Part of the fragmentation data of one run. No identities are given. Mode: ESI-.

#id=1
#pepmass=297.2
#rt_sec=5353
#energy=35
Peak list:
  '169.9': 2
  '175.1': 3
  '183.0': 50
  '184.0': 6
  '189.1': 1
  '190.7': 1
  '197.0': 5
  '198.9': 2
  '203.0': 2
  '211.1': 5
  '212.1': 4
  '213.4': 4
  '223.3': 1
  '225.3': 5
  '233.2': 8
  '235.2': 1
  '239.0': 2
  '249.3': 1
  '251.2': 6
  '253.3': 100
  '260.0': 7
  '261.4': 1
  '262.1': 10
  '268.9': 1
  '278.1': 2
  '279.3': 45
  '281.3': 11
  '282.0': 3
  '297.3': 5

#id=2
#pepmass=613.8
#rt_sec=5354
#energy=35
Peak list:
  '241.3': 22
  '258.5': 54
  '267.0': 47
  '269.0': 15
  '283.1': 17
  '288.9': 14
  '311.1': 18
  '334.4': 32
  '339.9': 26
  '342.8': 56
  '355.1': 23
  '376.2': 35
  '447.8': 22
  '454.4': 30
  '473.5': 19
  '482.3': 17
  '490.5': 25
  '494.0': 27
  '516.7': 20
  '526.3': 15
  '527.1': 15
  '539.2': 87
  '541.2': 16
  '542.9': 20
  '551.7': 39
  '553.6': 20
  '559.5': 12
  '566.9': 61
  '567.8': 51
  '568.7': 97
  '570.3': 55
  '577.5': 100
  '578.6': 24
  '580.6': 34
  '595.5': 69
  '597.0': 52

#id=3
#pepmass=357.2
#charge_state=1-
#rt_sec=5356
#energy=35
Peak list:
  '170.9': 2
  '173.2': 2
  '187.0': 2
  '199.0': 1
  '201.3': 1
  '215.1': 2
  '225.3': 1
  '229.2': 5
  '241.3': 3
  '243.2': 2
  '245.1': 2
  '257.3': 1
  '263.4': 1
  '269.4': 2
  '271.3': 2
  '273.1': 1
  '285.2': 5
  '295.3': 2
  '297.3': 5
  '299.3': 5
  '301.1': 2
  '311.3': 1
  '313.2': 2
  '315.3': 6
  '316.0': 1
  '322.0': 2
  '323.2': 9
  '325.2': 3
  '338.1': 1
  '339.3': 100
  '341.4': 28

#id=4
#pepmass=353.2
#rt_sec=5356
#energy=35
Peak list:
  '170.1': 2
  '183.0': 2
  '195.6': 2
  '231.1': 1
  '237.0': 1
  '240.8': 1
  '259.3': 15
  '265.1': 1
  '277.3': 1
  '285.2': 4
  '286.0': 2
  '287.2': 2
  '293.1': 1
  '295.0': 1
  '307.1': 2
  '308.1': 1
  '309.4': 13
  '317.1': 4
  '325.4': 3
  '335.3': 100
  '336.2': 4
  '337.3': 26
  '338.3': 2

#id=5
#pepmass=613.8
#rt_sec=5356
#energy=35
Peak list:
  '200.0': 4
  '229.1': 6
  '231.1': 5
  '255.2': 5
  '319.5': 8
  '329.5': 7
  '351.5': 3
  '355.3': 10
  '383.2': 12
  '434.9': 3
  '438.3': 4
  '464.1': 5
  '479.3': 9
  '483.2': 6
  '489.6': 4
  '498.4': 6
  '523.1': 5
  '541.4': 6
  '549.2': 6
  '565.0': 10
  '567.9': 45
  '569.5': 7
  '570.6': 44
  '577.3': 10
  '578.0': 5
  '579.8': 5
  '595.8': 100
  '596.4': 5
  '598.8': 18

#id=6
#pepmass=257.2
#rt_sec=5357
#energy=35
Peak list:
  '98.7': 2
  '114.9': 2
  '127.3': 2
  '130.1': 13
  '137.2': 9
  '141.0': 3
  '151.1': 4
  '163.2': 5
  '169.1': 4
  '171.5': 2
  '173.1': 10
  '177.2': 11
  '185.0': 11
  '188.8': 3
  '195.2': 11
  '199.1': 2
  '203.1': 3
  '211.2': 12
  '213.1': 43
  '215.3': 2
  '221.2': 10
  '239.2': 100
  '240.1': 37
  '241.2': 22

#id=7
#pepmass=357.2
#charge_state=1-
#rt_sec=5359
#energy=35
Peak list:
  '129.1': 1
  '171.0': 2
  '187.1': 1
  '199.1': 1
  '201.2': 4
  '215.1': 2
  '227.4': 1
  '229.2': 1
  '243.1': 3
  '245.5': 1
  '257.4': 2
  '259.2': 1
  '263.5': 2
  '269.2': 3
  '271.3': 4
  '273.1': 2
  '283.2': 1
  '285.2': 5
  '295.1': 2
  '297.3': 6
  '298.8': 1
  '299.4': 5
  '311.3': 6
  '312.4': 1
  '313.3': 4
  '315.3': 3
  '323.4': 3
  '326.8': 1
  '339.3': 100
  '340.0': 2
  '341.3': 23
  '353.3': 1

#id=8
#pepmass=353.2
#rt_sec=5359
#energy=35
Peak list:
  '173.0': 1
  '182.9': 5
  '191.1': 1
  '241.2': 2
  '249.3': 1
  '255.4': 1
  '257.4': 2
  '259.3': 9
  '273.3': 1
  '275.2': 1
  '277.3': 1
  '283.2': 1
  '291.3': 3
  '298.8': 1
  '306.9': 1
  '309.3': 6
  '311.4': 3
  '317.3': 5
  '323.4': 1
  '325.3': 3
  '335.3': 100
  '336.2': 2
  '337.3': 15
  '338.4': 1

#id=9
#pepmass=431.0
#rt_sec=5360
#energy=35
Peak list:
  '144.8': 23
  '168.8': 91
  '172.7': 7
  '175.9': 11
  '178.0': 13
  '188.2': 14
  '189.2': 16
  '231.1': 10
  '243.2': 10
  '270.1': 10
  '277.2': 7
  '281.0': 31
  '283.3': 9
  '287.1': 17
  '306.2': 6
  '315.7': 10
  '323.6': 44
  '333.5': 7
  '339.2': 43
  '340.1': 7
  '348.2': 15
  '370.5': 9
  '383.3': 9
  '383.9': 13
  '385.4': 47
  '386.7': 79
  '387.4': 14
  '395.1': 33
  '397.4': 14
  '398.7': 12
  '399.4': 32
  '409.2': 15
  '411.1': 17
  '412.6': 72
  '413.3': 100
  '415.1': 21

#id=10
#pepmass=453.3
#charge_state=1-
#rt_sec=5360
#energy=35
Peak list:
  '200.9': 4
  '209.1': 2
  '221.0': 1
  '257.1': 1
  '323.4': 2
  '354.0': 2
  '369.7': 1
  '373.3': 1
  '379.5': 2
  '385.2': 1
  '391.4': 2
  '407.3': 100
  '409.2': 5
  '409.9': 1
  '411.4': 1
  '422.8': 2
  '435.2': 18
  '436.0': 5
  '436.6': 1

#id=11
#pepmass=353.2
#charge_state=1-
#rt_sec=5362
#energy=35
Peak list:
  '139.1': 1
  '166.9': 2
  '183.1': 2
  '195.1': 2
  '198.3': 1
  '204.3': 1
  '241.2': 1
  '245.3': 1
  '251.2': 1
  '255.2': 1
  '258.3': 2
  '259.2': 14
  '271.1': 2
  '273.2': 2
  '283.4': 1
  '289.4': 2
  '293.1': 1
  '295.3': 2
  '297.1': 1
  '299.2': 4
  '307.4': 1
  '309.3': 11
  '311.4': 3
  '317.3': 4
  '325.4': 2
  '334.0': 1
  '335.2': 100
  '336.3': 5
  '337.3': 21

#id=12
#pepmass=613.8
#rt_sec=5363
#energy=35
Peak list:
  '254.0': 12
  '282.9': 11
  '286.1': 12
  '306.2': 6
  '341.2': 20
  '345.4': 9
  '346.2': 15
  '355.3': 21
  '359.2': 12
  '361.1': 6
  '366.0': 11
  '373.2': 11
  '413.7': 5
  '443.8': 24
  '454.3': 18
  '473.6': 10
  '479.5': 10
  '488.9': 7
  '495.2': 9
  '501.1': 7
  '508.7': 5
  '515.4': 7
  '521.1': 7
  '546.1': 6
  '551.7': 15
  '553.4': 7
  '566.9': 46
  '568.3': 15
  '570.5': 18
  '571.3': 57
  '576.9': 20
  '585.6': 8
  '587.2': 17
  '592.6': 40
  '595.2': 100
  '596.1': 10

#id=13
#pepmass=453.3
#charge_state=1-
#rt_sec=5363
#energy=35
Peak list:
  '274.0': 2
  '368.1': 2
  '371.4': 1
  '391.5': 1
  '405.5': 1
  '407.4': 100
  '408.2': 2
  '409.3': 5
  '417.1': 2
  '425.5': 2
  '435.2': 20
  '436.0': 5
  '439.2': 1

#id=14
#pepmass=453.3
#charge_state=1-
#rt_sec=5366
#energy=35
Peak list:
  '197.9': 1
  '307.0': 2
  '368.9': 1
  '375.1': 1
  '391.2': 5
  '407.3': 100
  '408.4': 3
  '409.3': 9
  '417.5': 1
  '420.0': 1
  '421.3': 1
  '433.0': 2
  '435.2': 11
  '436.1': 3

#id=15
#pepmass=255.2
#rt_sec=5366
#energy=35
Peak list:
  '82.8': 1
  '92.6': 1
  '95.1': 2
  '141.0': 2
  '143.0': 3
  '149.0': 2
  '167.1': 2
  '181.2': 3
  '183.2': 8
  '185.2': 2
  '187.0': 2
  '192.9': 3
  '197.0': 4
  '209.2': 2
  '211.3': 100
  '217.0': 2
  '219.1': 2
  '222.7': 2
  '225.1': 2
  '227.1': 3
  '237.1': 70
  '238.0': 9
  '239.0': 3

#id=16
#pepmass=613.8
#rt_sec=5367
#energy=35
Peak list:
  '205.8': 18
  '307.6': 9
  '327.5': 10
  '328.4': 13
  '400.8': 15
  '415.5': 8
  '435.5': 13
  '440.5': 22
  '442.3': 13
  '447.3': 20
  '459.2': 8
  '477.4': 9
  '494.8': 13
  '499.2': 12
  '517.6': 20
  '526.1': 51
  '528.0': 11
  '535.6': 18
  '539.3': 19
  '546.1': 11
  '552.4': 11
  '554.6': 22
  '556.2': 11
  '557.2': 21
  '567.5': 85
  '568.2': 48
  '569.5': 22
  '583.6': 11
  '585.3': 68
  '588.6': 16
  '591.7': 13
  '595.1': 100
  '596.3': 63
  '598.7': 7
  '604.2': 8
  '607.3': 10

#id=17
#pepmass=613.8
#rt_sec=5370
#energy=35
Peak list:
  '185.4': 2
  '217.1': 7
  '219.1': 4
  '231.0': 10
  '248.1': 6
  '270.0': 12
  '301.4': 4
  '312.1': 4
  '315.5': 10
  '327.2': 7
  '331.4': 9
  '334.0': 3
  '372.1': 8
  '374.1': 8
  '411.2': 3
  '415.2': 5
  '430.8': 7
  '458.8': 11
  '508.8': 6
  '515.4': 5
  '523.4': 5
  '525.2': 13
  '535.4': 20
  '553.1': 5
  '555.6': 7
  '567.3': 28
  '568.0': 15
  '569.2': 41
  '569.9': 3
  '577.1': 7
  '585.5': 4
  '592.9': 19
  '595.6': 100
  '596.6': 44

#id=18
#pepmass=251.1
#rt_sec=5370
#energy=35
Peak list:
  '95.1': 7
  '96.1': 2
  '97.1': 4
  '98.9': 3
  '109.9': 1
  '111.1': 2
  '125.1': 2
  '151.1': 3
  '153.3': 2
  '167.2': 1
  '168.2': 1
  '179.1': 4
  '181.4': 1
  '195.1': 67
  '197.2': 3
  '203.3': 3
  '206.8': 8
  '209.3': 100
  '211.0': 2
  '215.0': 8
  '221.0': 3
  '223.1': 15
  '233.2': 39
  '235.4': 6
  '241.1': 7
  '251.3': 33

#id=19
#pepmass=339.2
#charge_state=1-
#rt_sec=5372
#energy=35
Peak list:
  '131.1': 1
  '155.2': 2
  '170.1': 3
  '183.0': 40
  '184.1': 7
  '197.1': 3
  '197.9': 5
  '201.2': 1
  '211.0': 2
  '240.1': 3
  '241.2': 1
  '243.9': 1
  '245.4': 2
  '263.1': 1
  '267.2': 2
  '271.3': 9
  '275.3': 4
  '283.0': 1
  '293.4': 2
  '295.3': 10
  '297.0': 2
  '303.1': 2
  '311.4': 3
  '321.2': 100
  '321.9': 7
  '323.4': 56
  '339.3': 3

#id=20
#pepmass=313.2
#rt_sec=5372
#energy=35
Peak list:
  '176.9': 4
  '181.3': 3
  '183.3': 4
  '184.1': 2
  '185.3': 3
  '197.2': 2
  '199.3': 2
  '213.1': 10
  '233.1': 6
  '235.2': 2
  '248.6': 9
  '249.3': 10
  '251.3': 33
  '253.4': 32
  '267.3': 15
  '269.3': 22
  '277.3': 3
  '283.2': 3
  '295.3': 100
  '298.8': 3

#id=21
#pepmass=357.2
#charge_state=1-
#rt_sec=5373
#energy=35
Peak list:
  '289.2': 1
  '317.3': 1
  '341.3': 100
  '342.4': 3
  '343.4': 4

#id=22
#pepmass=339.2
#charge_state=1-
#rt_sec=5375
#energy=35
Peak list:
  '96.8': 1
  '126.9': 2
  '128.9': 1
  '140.9': 3
  '155.1': 1
  '183.0': 52
  '184.0': 6
  '197.2': 6
  '198.0': 3
  '225.2': 1
  '226.1': 2
  '239.1': 3
  '240.3': 1
  '255.2': 3
  '261.0': 2
  '267.7': 1
  '271.3': 10
  '275.1': 3
  '277.3': 7
  '285.2': 1
  '293.3': 4
  '295.3': 8
  '296.2': 2
  '297.3': 2
  '300.9': 2
  '303.3': 4
  '311.1': 3
  '321.2': 100
  '322.1': 8
  '323.4': 41
  '339.3': 9

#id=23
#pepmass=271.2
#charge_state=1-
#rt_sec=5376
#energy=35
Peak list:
  '87.2': 1
  '93.2': 2
  '98.9': 2
  '131.0': 2
  '141.3': 1
  '143.4': 3
  '171.1': 3
  '176.1': 3
  '181.2': 2
  '185.0': 2
  '186.0': 2
  '193.1': 2
  '211.3': 3
  '212.9': 6
  '225.3': 38
  '226.2': 4
  '227.0': 27
  '229.2': 2
  '235.3': 11
  '241.2': 6
  '251.2': 4
  '253.3': 100
  '255.3': 2

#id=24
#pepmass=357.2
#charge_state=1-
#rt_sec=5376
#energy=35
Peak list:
  '315.2': 3
  '341.3': 100
  '343.3': 7

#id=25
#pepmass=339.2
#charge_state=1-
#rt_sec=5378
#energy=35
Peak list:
  '169.9': 4
  '183.0': 56
  '184.0': 5
  '189.2': 1
  '197.1': 4
  '210.9': 2
  '212.1': 3
  '239.2': 3
  '245.4': 4
  '253.0': 1
  '267.3': 3
  '271.4': 9
  '275.4': 3
  '277.2': 3
  '293.2': 4
  '295.2': 7
  '296.1': 1
  '297.3': 1
  '301.1': 3
  '303.7': 2
  '305.4': 1
  '309.3': 1
  '311.1': 7
  '319.1': 1
  '321.3': 100
  '322.0': 3
  '323.4': 50
  '339.3': 7

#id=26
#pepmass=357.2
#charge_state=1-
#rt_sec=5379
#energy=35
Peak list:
  '217.2': 3
  '269.2': 1
  '274.8': 3
  '301.3': 3
  '315.3': 4
  '341.4': 100

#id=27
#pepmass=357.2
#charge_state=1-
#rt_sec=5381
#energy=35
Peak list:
  '171.3': 2
  '173.0': 2
  '185.2': 3
  '187.1': 3
  '199.0': 1
  '201.4': 2
  '215.1': 1
  '227.2': 1
  '241.2': 1
  '243.3': 2
  '257.3': 4
  '259.3': 3
  '263.3': 2
  '269.3': 1
  '271.2': 3
  '283.3': 1
  '285.2': 5
  '296.7': 1
  '297.5': 3
  '299.3': 8
  '311.3': 2
  '312.8': 3
  '313.5': 2
  '315.2': 3
  '323.3': 3
  '339.3': 100
  '340.6': 1
  '341.3': 18

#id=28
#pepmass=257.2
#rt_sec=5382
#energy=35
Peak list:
  '92.9': 3
  '94.9': 3
  '130.9': 1
  '141.0': 5
  '151.0': 6
  '169.4': 1
  '173.0': 1
  '185.3': 6
  '193.0': 3
  '195.3': 7
  '197.2': 7
  '209.1': 2
  '209.8': 2
  '211.2': 28
  '213.2': 31
  '215.2': 2
  '221.2': 4
  '229.2': 10
  '231.1': 6
  '237.5': 2
  '239.1': 100
  '240.2': 10
  '241.1': 29
  '241.7': 3

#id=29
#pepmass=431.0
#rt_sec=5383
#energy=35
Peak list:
  '168.9': 8
  '175.9': 5
  '199.3': 6
  '215.1': 13
  '257.4': 5
  '259.9': 11
  '262.9': 7
  '281.0': 100
  '283.1': 5
  '303.2': 14
  '311.3': 14
  '314.2': 6
  '318.1': 19
  '321.4': 6
  '325.5': 11
  '331.1': 8
  '333.5': 8
  '339.4': 17
  '340.3': 29
  '341.4': 11
  '343.2': 24
  '347.6': 11
  '359.2': 16
  '368.1': 17
  '369.4': 13
  '370.5': 21
  '372.4': 11
  '376.3': 14
  '386.5': 84
  '387.2': 19
  '388.2': 37
  '396.2': 10
  '403.0': 12
  '413.2': 97
  '414.3': 38
  '415.1': 12

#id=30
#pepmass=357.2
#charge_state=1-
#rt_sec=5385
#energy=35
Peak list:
  '171.2': 4
  '173.1': 2
  '185.0': 1
  '199.2': 6
  '201.2': 2
  '213.0': 1
  '215.1': 3
  '227.3': 1
  '229.1': 5
  '243.2': 4
  '245.3': 1
  '255.1': 1
  '257.5': 3
  '259.2': 2
  '267.3': 2
  '269.3': 1
  '271.3': 6
  '273.3': 2
  '283.2': 4
  '285.2': 7
  '295.1': 2
  '297.4': 5
  '299.3': 14
  '301.3': 3
  '311.1': 2
  '313.2': 8
  '315.3': 2
  '321.4': 2
  '323.4': 5
  '325.4': 1
  '339.3': 100
  '340.3': 3
  '341.4': 25

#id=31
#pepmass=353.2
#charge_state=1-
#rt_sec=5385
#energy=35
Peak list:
  '153.0': 1
  '211.1': 1
  '221.1': 1
  '226.3': 1
  '259.3': 9
  '267.2': 2
  '268.1': 2
  '275.3': 2
  '281.3': 1
  '285.1': 3
  '295.3': 1
  '297.0': 1
  '307.2': 3
  '308.7': 2
  '309.3': 8
  '311.3': 1
  '317.0': 1
  '318.2': 1
  '325.4': 1
  '335.3': 100
  '337.2': 32

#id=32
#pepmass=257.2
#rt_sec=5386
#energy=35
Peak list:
  '92.8': 6
  '95.0': 2
  '127.2': 1
  '151.0': 4
  '153.0': 1
  '155.2': 3
  '175.1': 2
  '177.4': 2
  '184.9': 6
  '193.4': 2
  '195.2': 14
  '197.2': 7
  '199.2': 4
  '200.8': 1
  '211.1': 20
  '213.2': 21
  '221.0': 5
  '227.2': 1
  '229.0': 2
  '237.0': 9
  '239.1': 100
  '241.1': 5

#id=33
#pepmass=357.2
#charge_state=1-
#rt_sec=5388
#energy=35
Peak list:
  '171.0': 13
  '211.2': 9
  '243.1': 14
  '263.4': 13
  '271.2': 8
  '295.3': 11
  '297.3': 3
  '312.8': 5
  '315.4': 6
  '323.5': 4
  '339.2': 100
  '341.5': 12

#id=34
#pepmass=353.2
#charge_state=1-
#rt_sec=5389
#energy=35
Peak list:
  '166.9': 2
  '183.0': 4
  '183.8': 1
  '196.9': 2
  '239.2': 3
  '243.2': 1
  '251.3': 2
  '253.2': 2
  '257.6': 1
  '259.3': 9
  '269.1': 2
  '283.4': 1
  '289.2': 1
  '291.3': 2
  '295.2': 1
  '309.0': 4
  '309.9': 3
  '311.2': 4
  '317.2': 3
  '319.5': 2
  '325.3': 1
  '332.4': 1
  '335.3': 100
  '336.5': 5
  '337.3': 19
  '338.2': 3

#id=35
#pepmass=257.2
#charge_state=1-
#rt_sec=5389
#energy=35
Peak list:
  '94.8': 2
  '97.0': 1
  '99.4': 2
  '109.0': 2
  '112.8': 2
  '127.1': 2
  '144.9': 3
  '152.8': 2
  '159.1': 1
  '163.4': 3
  '169.2': 3
  '172.6': 12
  '177.3': 2
  '193.3': 3
  '195.0': 15
  '197.2': 15
  '199.1': 21
  '201.2': 1
  '211.2': 48
  '213.3': 33
  '215.1': 3
  '221.0': 2
  '225.0': 3
  '230.1': 1
  '239.1': 100
  '241.0': 32

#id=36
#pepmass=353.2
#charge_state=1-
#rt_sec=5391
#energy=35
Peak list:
  '109.2': 2
  '165.1': 1
  '183.1': 1
  '184.2': 2
  '211.0': 2
  '217.0': 2
  '239.2': 2
  '241.0': 2
  '259.3': 7
  '285.1': 1
  '289.5': 2
  '295.8': 1
  '297.2': 1
  '307.1': 2
  '309.3': 6
  '310.6': 1
  '325.2': 1
  '335.2': 100
  '335.9': 2
  '337.2': 19

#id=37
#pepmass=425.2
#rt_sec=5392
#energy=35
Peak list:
  '173.0': 4
  '200.1': 5
  '207.2': 6
  '211.2': 15
  '226.2': 12
  '228.1': 12
  '233.2': 6
  '255.2': 16
  '268.2': 10
  '295.2': 3
  '299.1': 4
  '313.4': 12
  '321.4': 5
  '325.4': 17
  '335.7': 5
  '336.8': 3
  '345.7': 8
  '353.0': 12
  '353.6': 2
  '357.2': 18
  '361.2': 4
  '363.3': 9
  '365.3': 8
  '379.3': 23
  '381.3': 49
  '383.5': 6
  '387.1': 3
  '389.3': 12
  '396.6': 2
  '406.3': 13
  '407.6': 100
  '408.5': 16
  '411.3': 2

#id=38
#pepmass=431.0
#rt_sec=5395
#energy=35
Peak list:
  '153.0': 9
  '168.9': 32
  '171.6': 4
  '179.2': 6
  '201.2': 5
  '219.1': 9
  '223.0': 4
  '245.1': 10
  '269.1': 5
  '281.1': 14
  '283.2': 8
  '291.4': 8
  '310.2': 12
  '325.4': 6
  '327.0': 5
  '337.4': 4
  '339.6': 16
  '340.2': 10
  '341.6': 8
  '342.4': 54
  '345.3': 10
  '346.8': 25
  '354.4': 22
  '357.2': 20
  '359.4': 8
  '367.3': 6
  '384.4': 13
  '385.3': 30
  '387.2': 10
  '394.1': 10
  '395.6': 17
  '396.5': 4
  '399.2': 7
  '413.0': 100
  '413.7': 9
  '415.3': 6

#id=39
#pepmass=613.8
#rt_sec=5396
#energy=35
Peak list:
  '219.6': 65
  '269.0': 45
  '289.1': 9
  '300.1': 11
  '312.9': 11
  '335.3': 14
  '345.4': 14
  '367.3': 25
  '371.2': 15
  '423.6': 23
  '425.5': 13
  '455.9': 13
  '471.8': 25
  '474.4': 37
  '485.7': 20
  '491.3': 8
  '498.5': 12
  '517.7': 13
  '523.4': 8
  '525.2': 13
  '526.1': 28
  '545.2': 28
  '553.4': 54
  '567.3': 61
  '568.5': 15
  '569.8': 54
  '570.5': 29
  '571.6': 11
  '573.0': 26
  '576.5': 41
  '577.1': 15
  '581.3': 50
  '593.1': 13
  '595.3': 85
  '596.1': 100
  '597.2': 31

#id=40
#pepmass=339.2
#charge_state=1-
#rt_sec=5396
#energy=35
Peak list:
  '142.9': 4
  '185.1': 4
  '199.1': 8
  '200.1': 3
  '207.1': 1
  '227.1': 3
  '243.3': 1
  '247.4': 2
  '261.7': 2
  '272.9': 2
  '277.4': 2
  '279.4': 9
  '281.2': 2
  '285.0': 1
  '295.4': 2
  '297.3': 43
  '298.3': 3
  '300.1': 3
  '305.4': 4
  '309.4': 3
  '313.1': 2
  '322.3': 3
  '323.3': 100
  '324.2': 6
  '325.3': 20
  '326.1': 4

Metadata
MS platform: LTQ-FT (Thermo Fisher Scientific)
Run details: blank or medium control
Study: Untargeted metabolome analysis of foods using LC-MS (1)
